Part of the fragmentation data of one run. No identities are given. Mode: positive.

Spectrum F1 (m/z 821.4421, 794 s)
mz,intensity
113.097,180
175.147,103
201.128,116
203.140,80
205.155,73
255.159,70
297.176,436
298.176,140
309.171,197
315.188,198
323.176,82
333.205,235
357.203,141
375.217,999
376.216,172
393.227,439
394.223,86
411.236,115

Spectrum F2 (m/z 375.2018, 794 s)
mz,intensity
67.054,194
83.048,573
95.049,999
95.085,98
113.098,100
119.084,77
133.101,82
173.132,153
175.146,130
177.126,90
191.144,169
192.148,121
201.128,393
202.125,120
231.137,80
269.196,92
297.182,166
315.197,342

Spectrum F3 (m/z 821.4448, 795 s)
mz,intensity
113.097,169
175.148,126
201.124,117
265.142,72
281.169,71
297.173,524
298.185,74
309.171,228
310.178,88
315.196,276
333.205,223
334.211,98
357.204,219
375.218,999
376.220,266
393.224,489
394.230,146
411.249,95

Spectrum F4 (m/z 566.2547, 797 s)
mz,intensity
83.048,469
140.108,999
141.108,194
149.065,62
149.094,164
161.055,75
260.126,187
261.124,71
283.087,124
287.101,64
311.098,94
329.104,251
330.102,73
367.148,409
367.275,57
368.155,117
427.156,55
507.262,59

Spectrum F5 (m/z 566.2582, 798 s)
mz,intensity
83.049,333
84.047,44
140.107,999
140.183,53
141.107,99
148.078,52
149.095,242
150.105,44
191.084,48
247.141,49
260.126,143
311.088,59
313.117,46
329.099,264
330.100,74
367.151,349
368.171,68
506.257,101

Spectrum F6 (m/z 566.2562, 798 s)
mz,intensity
83.049,301
84.051,56
122.099,37
140.107,999
141.112,110
149.094,116
260.124,88
261.139,54
283.099,65
295.132,45
299.160,48
311.087,101
329.100,171
330.104,77
367.156,245
368.160,90
427.174,55
469.180,40

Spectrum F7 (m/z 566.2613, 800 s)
mz,intensity
83.048,439
135.157,57
140.107,999
141.112,131
149.094,205
149.138,63
199.115,53
203.033,55
247.126,59
260.128,168
261.123,68
311.080,77
323.157,49
329.113,214
367.156,406
368.148,104
427.174,50
507.231,53

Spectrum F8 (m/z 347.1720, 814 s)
mz,intensity
83.049,999
84.047,47
84.076,45
119.087,48
123.080,38
149.094,358
159.074,65
162.114,39
185.120,42
247.132,218
248.136,126

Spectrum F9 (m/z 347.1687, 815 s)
mz,intensity
83.048,999
84.052,55
95.056,31
149.098,235
150.096,38
159.109,49
247.135,210
248.142,47

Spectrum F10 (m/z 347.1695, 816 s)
mz,intensity
83.048,999
84.053,143
121.084,37
149.096,366
159.115,50
211.115,41
218.158,35
247.132,323
248.131,88

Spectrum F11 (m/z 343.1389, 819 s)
mz,intensity
83.010,88
95.084,312
217.082,95
227.067,127
228.077,139
231.064,499
243.066,464
244.066,459
245.081,999
246.085,215
255.096,134
257.078,265
264.114,99
265.125,104
269.078,92
279.145,154
292.113,89
325.144,198

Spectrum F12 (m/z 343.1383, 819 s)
mz,intensity
69.071,122
83.013,151
95.085,306
227.068,116
231.061,440
232.065,88
241.084,105
243.063,232
244.076,250
245.077,999
246.086,92
255.108,95
257.082,238
258.088,81
269.086,140
307.130,93
308.142,78
325.151,190

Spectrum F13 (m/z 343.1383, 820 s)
mz,intensity
81.068,105
83.010,201
95.086,289
217.083,95
227.066,129
231.066,400
241.091,162
243.064,325
244.074,539
245.082,999
246.085,159
255.098,164
257.077,426
269.087,126
279.135,239
307.128,162
308.133,106
325.149,216

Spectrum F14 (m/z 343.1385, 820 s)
mz,intensity
83.016,141
95.085,291
227.073,182
229.082,119
231.063,460
241.083,200
243.063,387
244.073,358
245.083,999
246.079,148
257.081,329
265.120,166
279.137,198
297.156,150
307.135,206
325.136,328
325.184,137
326.147,91

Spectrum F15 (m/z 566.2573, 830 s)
mz,intensity
83.049,456
140.105,999
141.108,255
149.097,433
150.094,93
187.114,58
201.049,54
203.174,53
260.127,202
261.132,70
269.076,59
311.094,158
329.108,172
330.113,66
367.153,345
368.172,107
427.167,87
506.262,66

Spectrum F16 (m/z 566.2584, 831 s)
mz,intensity
83.048,300
140.107,999
141.109,50
149.097,168
176.105,23
177.189,22
260.126,111
261.129,39
262.137,22
287.167,22
311.085,74
329.103,126
330.137,24
367.154,245
368.159,55
427.184,38
506.250,87
507.248,31

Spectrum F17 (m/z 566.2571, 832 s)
mz,intensity
83.049,333
98.099,35
140.106,999
141.109,115
149.097,204
150.102,37
260.123,223
261.131,42
283.083,78
293.077,38
311.090,72
329.098,141
367.152,343
368.157,78
385.173,35
506.253,48
506.340,40
507.263,31

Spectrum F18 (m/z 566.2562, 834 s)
mz,intensity
83.049,324
123.077,38
140.108,999
141.110,110
149.095,185
260.130,114
261.125,36
279.116,39
283.095,40
285.105,37
311.084,73
329.103,199
330.099,36
367.152,299
368.158,82
427.177,43
506.253,60
507.258,36

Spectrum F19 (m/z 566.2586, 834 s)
mz,intensity
83.049,280
84.051,46
98.102,40
140.107,999
141.110,159
141.143,33
149.096,166
226.159,33
260.129,93
261.119,37
283.096,35
311.086,58
311.136,43
329.098,106
367.154,344
368.154,66
506.236,59
566.256,55

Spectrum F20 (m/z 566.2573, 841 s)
mz,intensity
83.048,365
140.106,999
141.108,145
149.096,205
173.086,53
202.169,52
246.130,62
260.122,55
261.131,49
265.091,55
283.095,72
284.198,52
329.096,74
340.177,61
367.156,278
368.157,91
468.189,66
506.246,61

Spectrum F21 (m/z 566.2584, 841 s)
mz,intensity
83.048,237
84.052,73
139.084,47
140.106,999
141.123,89
149.094,311
203.181,47
235.194,51
247.130,116
260.126,204
311.091,67
329.103,171
351.154,47
367.149,301
368.166,99
506.239,47
507.264,72
566.266,82

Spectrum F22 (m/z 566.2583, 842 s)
mz,intensity
83.049,389
111.042,46
140.106,999
141.110,108
149.095,348
201.167,57
215.064,50
247.136,104
260.128,176
265.074,48
311.095,144
329.102,221
367.154,284
367.248,51
368.156,80
427.213,47
506.242,122
507.244,78

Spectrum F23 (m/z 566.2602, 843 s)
mz,intensity
83.048,321
140.107,999
141.110,126
149.098,297
150.107,47
203.191,44
247.265,41
260.128,216
283.098,55
311.090,79
329.101,212
329.159,59
330.105,65
367.152,224
368.156,58
427.176,48
506.251,114
507.258,52

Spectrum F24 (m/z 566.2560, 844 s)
mz,intensity
83.047,333
84.058,65
140.106,999
141.111,152
149.095,314
150.097,69
247.133,66
260.124,208
261.126,72
311.088,72
311.146,67
329.103,200
367.155,283
368.168,100
468.213,84
506.254,129
507.248,91
556.820,60

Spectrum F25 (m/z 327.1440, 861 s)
mz,intensity
69.069,229
83.012,366
109.098,173
217.090,140
225.092,127
227.068,350
231.066,999
241.085,282
243.060,127
244.064,145
245.079,403
253.089,190
257.083,264
267.133,213
271.095,306
272.104,129
281.145,128
309.144,250

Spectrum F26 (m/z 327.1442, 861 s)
mz,intensity
69.069,376
83.012,363
187.077,138
225.088,145
227.068,374
231.065,999
232.068,192
241.082,289
243.070,145
243.096,146
244.072,147
245.080,274
253.084,222
257.082,235
258.086,99
267.132,171
271.095,293
309.154,179

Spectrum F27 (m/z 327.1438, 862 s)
mz,intensity
69.070,223
83.013,343
95.086,90
199.075,87
227.068,263
231.063,999
232.068,119
241.088,163
244.072,91
245.080,297
253.082,132
257.081,214
258.080,96
259.093,102
267.138,140
271.095,284
281.153,81
309.146,195

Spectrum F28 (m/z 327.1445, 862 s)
mz,intensity
69.068,292
83.012,482
95.084,188
217.090,115
225.090,117
227.071,266
231.065,999
232.069,207
241.086,182
243.064,92
244.075,92
245.079,356
253.082,189
257.081,279
259.093,152
267.132,162
271.096,247
309.147,203

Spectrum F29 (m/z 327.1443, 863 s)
mz,intensity
69.070,187
83.012,400
95.087,118
225.087,111
227.070,203
231.064,999
232.069,134
241.082,254
243.064,131
244.071,122
245.081,351
253.082,185
257.079,209
259.093,98
267.136,273
271.094,274
281.159,103
309.148,179

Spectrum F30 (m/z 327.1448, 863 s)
mz,intensity
69.069,202
83.012,351
95.086,86
217.083,77
227.071,271
231.065,999
232.069,135
241.086,125
243.068,100
244.073,77
245.078,264
253.090,200
257.081,264
259.092,67
267.134,142
271.097,204
281.152,71
309.147,190

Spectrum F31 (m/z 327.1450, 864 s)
mz,intensity
69.069,188
83.012,320
199.072,94
225.087,80
227.071,189
229.086,79
231.065,999
232.065,152
241.087,264
243.066,97
244.070,122
245.081,327
253.084,226
257.080,203
267.139,100
271.097,211
281.157,87
309.150,174

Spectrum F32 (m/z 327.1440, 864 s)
mz,intensity
69.069,174
83.013,385
95.085,102
203.066,86
227.072,168
229.086,114
231.065,999
232.068,98
241.083,152
243.067,98
245.080,219
253.086,167
257.079,202
259.095,71
267.136,93
271.093,249
281.150,82
309.147,214

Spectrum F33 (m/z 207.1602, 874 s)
mz,intensity
67.055,272
69.071,254
79.053,110
81.068,341
83.047,385
93.071,108
95.087,303
97.065,287
105.069,308
107.084,379
109.064,273
109.100,248
121.099,164
123.079,999
125.096,208
133.100,227
147.117,143
189.165,115

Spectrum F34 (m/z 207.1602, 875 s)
mz,intensity
67.054,371
69.068,324
79.055,203
81.070,400
83.049,639
91.056,165
93.070,280
95.085,527
97.066,399
105.069,429
107.084,281
109.065,358
109.100,430
119.086,178
123.080,999
125.094,306
133.099,254
151.115,215

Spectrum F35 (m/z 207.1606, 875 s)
mz,intensity
67.054,256
69.070,245
81.069,487
83.049,580
91.057,233
93.069,195
95.085,594
97.064,330
105.069,387
107.084,600
109.065,340
109.101,446
119.086,235
123.081,999
125.097,227
133.100,314
137.095,219
151.110,274

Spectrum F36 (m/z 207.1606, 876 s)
mz,intensity
69.070,242
81.069,338
83.048,488
91.054,176
93.069,300
95.085,410
97.065,271
105.069,275
107.085,340
109.064,358
109.100,325
119.087,170
123.080,999
125.095,221
133.100,303
137.095,167
147.114,182
151.112,167

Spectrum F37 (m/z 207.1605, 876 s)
mz,intensity
67.053,297
69.070,293
79.054,229
81.069,400
83.050,371
91.053,239
93.070,325
95.086,391
97.064,274
105.069,284
107.084,304
109.064,386
109.102,243
121.100,184
123.080,999
125.094,197
133.101,254
147.116,184

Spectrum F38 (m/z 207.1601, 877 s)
mz,intensity
67.054,262
69.069,211
81.069,442
83.049,392
91.054,224
93.071,258
95.085,378
97.063,231
105.070,340
107.085,388
109.066,291
109.101,344
123.080,999
125.096,199
133.101,290
137.095,132
147.116,133
151.110,146

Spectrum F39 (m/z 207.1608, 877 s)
mz,intensity
67.054,287
69.070,245
81.069,517
83.048,443
91.054,249
93.071,284
95.086,347
97.064,287
105.069,335
107.085,337
109.066,275
109.101,440
111.078,156
123.080,999
125.096,214
133.101,248
137.097,125
151.111,168

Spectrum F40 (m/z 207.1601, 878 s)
mz,intensity
67.054,248
69.069,198
79.054,148
81.070,299
83.049,359
91.055,136
93.070,306
95.084,536
97.064,231
105.071,268
107.085,311
109.064,260
109.100,313
119.086,127
123.080,999
125.096,234
133.101,218
151.111,164

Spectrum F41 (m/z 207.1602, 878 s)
mz,intensity
67.054,198
69.069,272
81.069,502
83.048,452
91.054,155
93.070,237
95.086,490
97.065,230
105.070,282
107.085,298
109.065,232
109.100,341
119.087,168
123.079,999
125.098,204
133.101,260
147.116,199
151.111,189

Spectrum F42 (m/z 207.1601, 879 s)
mz,intensity
67.053,328
69.069,311
79.053,197
81.069,403
83.048,538
91.053,219
93.069,266
95.086,497
97.064,298
105.070,294
107.086,432
109.064,240
109.101,419
119.084,210
123.079,999
125.096,211
133.101,370
151.111,208

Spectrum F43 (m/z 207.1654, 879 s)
mz,intensity
67.054,262
69.069,295
79.053,154
81.069,472
83.048,539
83.085,148
91.053,228
93.069,303
95.087,545
97.065,262
105.069,277
107.085,411
109.067,258
109.101,398
123.081,999
125.094,328
133.102,264
151.113,179

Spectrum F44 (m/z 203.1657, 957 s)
mz,intensity
67.052,227
69.069,103
79.054,232
81.068,303
91.055,359
93.068,294
95.087,224
105.069,999
106.076,92
107.084,239
109.101,232
117.073,95
119.085,505
121.100,148
133.100,363
147.119,394
148.117,138
161.130,102

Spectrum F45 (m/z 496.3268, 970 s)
mz,intensity
104.106,678
105.106,58
113.069,52
117.089,54
184.072,999
185.073,93
186.081,52
258.106,66
259.138,58
365.221,53
478.324,82
479.337,165

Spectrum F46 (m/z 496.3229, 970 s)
mz,intensity
83.048,74
104.106,717
105.108,63
177.051,59
184.073,999
185.071,46
197.171,54
233.146,47
258.109,87
479.337,47

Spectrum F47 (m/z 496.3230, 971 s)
mz,intensity
83.048,111
86.095,87
104.107,619
184.072,999
185.084,94
185.128,43
260.132,52
478.328,69
479.315,51

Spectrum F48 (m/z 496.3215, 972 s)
mz,intensity
104.108,639
117.077,48
119.048,53
184.072,999
185.074,77
217.212,57
234.114,48
235.206,49
258.103,62
313.281,79
478.324,79
479.331,60

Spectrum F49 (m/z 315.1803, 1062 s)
mz,intensity
67.053,190
81.068,78
85.025,52
107.088,47
109.100,999
110.105,103
119.049,38
125.055,44
189.087,47
207.102,117
208.102,36
217.158,42
231.098,47
233.114,43
313.172,50

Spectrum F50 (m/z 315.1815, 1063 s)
mz,intensity
67.054,230
68.057,33
81.073,57
109.100,999
110.105,89
119.033,28
152.076,29
159.106,36
171.177,28
189.083,72
207.105,171
229.120,48
231.104,75
232.104,34

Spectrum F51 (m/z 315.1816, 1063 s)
mz,intensity
67.054,239
81.067,42
95.081,31
107.098,23
109.100,999
110.106,123
143.085,27
161.129,22
179.063,31
189.088,59
199.119,22
207.101,97
214.064,25
231.104,23

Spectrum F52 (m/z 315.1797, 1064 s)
mz,intensity
67.056,94
81.069,99
82.088,25
109.100,999
110.105,123
119.088,23
159.084,20
187.074,22
187.101,45
189.091,93
190.077,22
193.086,22
207.097,139
207.146,24
208.125,21
229.119,33
231.097,65
245.118,20

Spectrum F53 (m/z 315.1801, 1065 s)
mz,intensity
67.054,195
81.069,106
91.055,23
109.101,999
110.105,153
157.086,21
161.093,73
189.090,24
190.087,33
191.109,20
203.181,23
207.098,156
208.109,29
213.140,21
231.101,51
232.104,23
245.118,46
313.345,21

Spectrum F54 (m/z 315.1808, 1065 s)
mz,intensity
67.052,170
81.069,92
107.087,23
109.101,999
110.106,70
179.102,24
189.089,87
207.102,129
209.105,21
231.107,62

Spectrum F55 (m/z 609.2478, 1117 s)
mz,intensity
254.130,999

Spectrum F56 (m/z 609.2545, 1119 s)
mz,intensity
297.131,999
463.208,984

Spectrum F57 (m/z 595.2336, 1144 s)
mz,intensity
283.191,963
336.246,999
567.300,874

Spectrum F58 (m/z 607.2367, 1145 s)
mz,intensity
201.166,41
209.085,43
337.276,48
443.193,46
527.292,41
580.246,43
607.245,999

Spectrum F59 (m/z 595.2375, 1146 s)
mz,intensity
535.227,999
567.217,946

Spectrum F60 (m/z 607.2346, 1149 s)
mz,intensity
237.184,258
527.738,289
547.225,999
579.267,309

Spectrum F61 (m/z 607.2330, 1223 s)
mz,intensity
203.181,767
335.249,868
547.221,999

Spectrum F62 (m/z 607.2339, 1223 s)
mz,intensity
217.167,735
315.259,749
461.291,779
547.227,999

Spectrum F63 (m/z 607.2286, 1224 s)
mz,intensity
211.134,418
442.255,449
547.225,999

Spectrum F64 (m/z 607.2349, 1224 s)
mz,intensity
118.093,789
201.166,802
547.235,999
548.234,657

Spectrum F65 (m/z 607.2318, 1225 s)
mz,intensity
547.232,662
547.288,999
579.441,636

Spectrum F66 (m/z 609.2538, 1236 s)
mz,intensity
577.181,603
591.270,623
592.233,999

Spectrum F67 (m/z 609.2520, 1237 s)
mz,intensity
105.067,301
591.261,999
592.267,483

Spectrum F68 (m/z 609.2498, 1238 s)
mz,intensity
81.068,266
410.428,218
591.254,999
592.264,323

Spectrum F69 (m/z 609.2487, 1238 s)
mz,intensity
83.062,210
376.250,219
550.242,157
559.228,160
591.254,999
592.251,336
592.345,173

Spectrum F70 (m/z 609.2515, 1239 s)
mz,intensity
295.101,127
369.260,140
550.264,143
559.232,362
560.275,161
591.258,999
592.288,268
593.274,151
603.418,140

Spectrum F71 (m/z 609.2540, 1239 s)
mz,intensity
123.063,127
285.088,195
559.237,185
591.253,999
592.257,475
593.255,149
607.248,193

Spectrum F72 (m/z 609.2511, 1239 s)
mz,intensity
511.392,141
531.248,348
591.239,999
592.256,519

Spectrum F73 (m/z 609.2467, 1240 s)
mz,intensity
139.071,256
147.135,142
531.244,209
559.229,264
589.452,180
591.255,999
591.355,299
592.267,450
593.259,287

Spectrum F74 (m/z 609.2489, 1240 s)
mz,intensity
83.048,163
313.265,182
339.282,149
531.244,413
559.242,141
560.276,152
577.270,149
591.259,999
592.262,269
593.281,204
607.254,182

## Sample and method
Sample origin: Eremophila occidens
Instrument: micrOTOF-Q II
Preparation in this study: Leaf material extracted (weight normalised), 50% acetonitrile extract, LC-MS/MS on micrOTOF-Q II, used for feature-based molecular networking.
Material: leaf extract
Phylogenetic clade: h10
Setting: eremean
Data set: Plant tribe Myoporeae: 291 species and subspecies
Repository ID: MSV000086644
